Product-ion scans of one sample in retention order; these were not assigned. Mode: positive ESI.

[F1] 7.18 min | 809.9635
70.0646|7 116.0704|4 200.1392|6 215.1393|9 229.1544|15 255.1120|11 263.1389|22 283.1077|9 360.1917|100 361.1946|21 383.2295|8 459.2610|5 511.2561|8 809.9608|24

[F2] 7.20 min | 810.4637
70.0652|7 215.1401|8 229.1544|13 255.1130|5 263.1394|23 360.1927|100 361.1955|22 383.2306|5 810.4643|25

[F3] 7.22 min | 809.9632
70.0653|5 215.1398|6 229.1561|7 263.1400|23 360.1930|100 361.1963|21 459.2621|4 809.9673|20

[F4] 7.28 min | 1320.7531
296.1989|3 342.1801|2 395.2642|4 455.2627|2 492.3191|2 583.3228|4 849.5211|3 926.4943|15 927.4993|8 928.5096|2 977.5785|7 978.5829|3 1318.6758|3 1320.7535|100

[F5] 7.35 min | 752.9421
70.0651|6 263.1388|28 264.1416|4 360.1915|100 361.1948|22 752.9414|13

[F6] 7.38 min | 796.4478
70.0648|17 155.0808|11 211.1448|7 215.1389|100 216.1425|13 229.1542|11 230.1135|12 245.1134|13 302.1509|9 316.1867|12 325.1870|9 739.4172|14 740.4218|8 796.4485|65

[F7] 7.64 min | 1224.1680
245.1119|5 453.2404|2 566.3293|6 567.3291|2 827.4282|2 1102.1136|3 1212.6760|2 1213.1766|3 1213.6742|2 1222.6050|4 1224.1665|100

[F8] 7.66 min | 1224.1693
245.1120|6 566.3290|7 567.3320|2 827.4286|2 1213.1841|3 1222.6077|16 1224.1691|100

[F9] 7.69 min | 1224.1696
245.1139|5 453.2434|2 566.3318|5 1222.6084|22 1224.1722|100

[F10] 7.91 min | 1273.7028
344.1821|5 566.3315|5 926.4978|2 1262.2184|1 1262.7257|2 1263.2147|3 1273.7045|100

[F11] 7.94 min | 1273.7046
344.1809|6 566.3267|4 926.4910|2 1262.7081|3 1273.7052|100

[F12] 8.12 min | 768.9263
70.0649|10 86.0967|4 183.1496|4 211.1428|7 229.1529|4 245.1129|100 246.1155|11 310.2123|6 455.2668|4 583.3224|6 710.4227|16 711.4249|8 767.4229|7 768.9256|28

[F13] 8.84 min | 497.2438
70.0648|31 155.0817|18 183.1487|10 213.0856|11 230.1132|86 231.1153|8 255.1124|31 256.1155|8 275.1173|11 283.1075|100 284.1111|20 303.1119|16 344.1758|18 372.1703|8

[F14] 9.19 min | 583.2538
251.1165|4 280.1436|14 304.1179|20 306.1595|4 319.1266|4 343.1284|6 356.1746|4 374.1482|4 402.1822|15 403.1837|4 481.2209|3 568.2287|7 581.2770|4 583.2538|100

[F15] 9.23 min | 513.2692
123.0664|18 223.1324|9 261.0977|6 291.1442|100 292.1473|14 513.2692|22

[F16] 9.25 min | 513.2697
123.0662|18 223.1327|9 230.1151|4 245.1038|5 261.0984|6 275.1136|4 291.1447|100 292.1480|15 513.2700|17

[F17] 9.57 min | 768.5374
376.2590|44 377.2628|11 393.2856|15 394.2879|5 398.2408|100

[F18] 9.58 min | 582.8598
376.2585|5 395.2326|100 395.7343|43 396.2355|12 404.2385|50 404.7410|23 405.2420|8 582.8570|53

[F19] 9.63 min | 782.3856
70.0649|7 229.1548|10 255.1118|17 275.1165|13 283.1072|100 284.1112|17 303.1124|40 304.1150|10 344.1748|26 372.1703|15 383.2274|7 400.1633|7 665.3251|16 782.3815|28

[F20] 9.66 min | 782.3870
70.0651|8 229.1542|12 255.1122|16 275.1171|11 283.1071|100 284.1097|15 303.1126|39 304.1150|7 344.1746|24 372.1707|17 383.2278|7 400.1670|7 665.3273|14 782.3826|28

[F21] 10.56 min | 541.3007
123.0660|14 251.1643|5 261.0988|5 291.1456|100 292.1479|15 541.3013|18

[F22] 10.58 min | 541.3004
123.0666|18 230.1153|5 251.1660|5 261.0982|5 291.1456|100 292.1481|16 541.3011|24

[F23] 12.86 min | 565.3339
507.3313|11 565.3351|100

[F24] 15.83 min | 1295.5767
637.3058|7 638.3073|4 659.2859|100 660.2893|36 661.2924|8 977.4358|11 977.9366|18 978.4354|8 1293.6085|6 1295.5792|68

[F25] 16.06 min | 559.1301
112.0277|47 131.0016|9 223.0489|16 323.2254|5 378.2881|41 378.7910|17 559.1296|100

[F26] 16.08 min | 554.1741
73.0464|38 207.0317|37 223.0633|100 224.0639|19 225.0422|30 266.9981|33 281.0506|38 282.0515|12 285.0097|24 297.0816|16 299.0612|30 355.0698|34 371.1003|90 372.1022|34

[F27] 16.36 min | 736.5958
378.2890|28 378.7909|16 379.2942|4 381.2978|100 382.3019|21 557.4435|15 557.9442|10 558.4448|5

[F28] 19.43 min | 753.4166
101.0709|27 119.0844|7 120.0891|4 753.4179|100

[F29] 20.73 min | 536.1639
73.0466|29 147.0653|52 149.0443|34 221.0838|13 281.0508|100 282.0515|22 283.0477|10 299.0616|52 300.0620|12 326.9655|17 503.1070|21 504.1072|10 519.1389|14 536.1649|12

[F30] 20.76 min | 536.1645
73.0466|27 147.0653|48 149.0446|32 221.0846|12 281.0509|100 282.0518|23 283.0486|9 299.0616|48 300.0629|13 326.9658|15 503.1072|23 504.1084|10 519.1384|14 536.1652|13

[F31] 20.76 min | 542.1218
147.0661|9 283.0489|14 301.0605|13 302.0602|8 542.1209|100

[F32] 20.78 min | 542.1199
73.0462|9 283.0493|21 284.0475|13 301.0588|14 542.1211|100

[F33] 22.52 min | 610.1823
73.0468|65 147.0654|39 149.0451|34 221.0840|56 239.0947|25 266.9992|46 281.0505|42 285.0103|35 299.0618|22 355.0702|100 356.0720|32 357.0686|17 400.9846|16 610.1816|79

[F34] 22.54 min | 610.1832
73.0466|85 147.0653|50 149.0444|32 221.0838|69 239.0952|22 266.9990|60 281.0506|48 285.0098|37 299.0619|26 355.0695|100 356.0707|31 357.0687|14 400.9851|17 610.1829|67

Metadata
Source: Burkholderia
MS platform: impact
Strain: Burkholderia multivorans CF-2
Time: 48 h
Medium: LB
Extract: solid-phase extraction
Project: Burkholderia trimethoprim LB
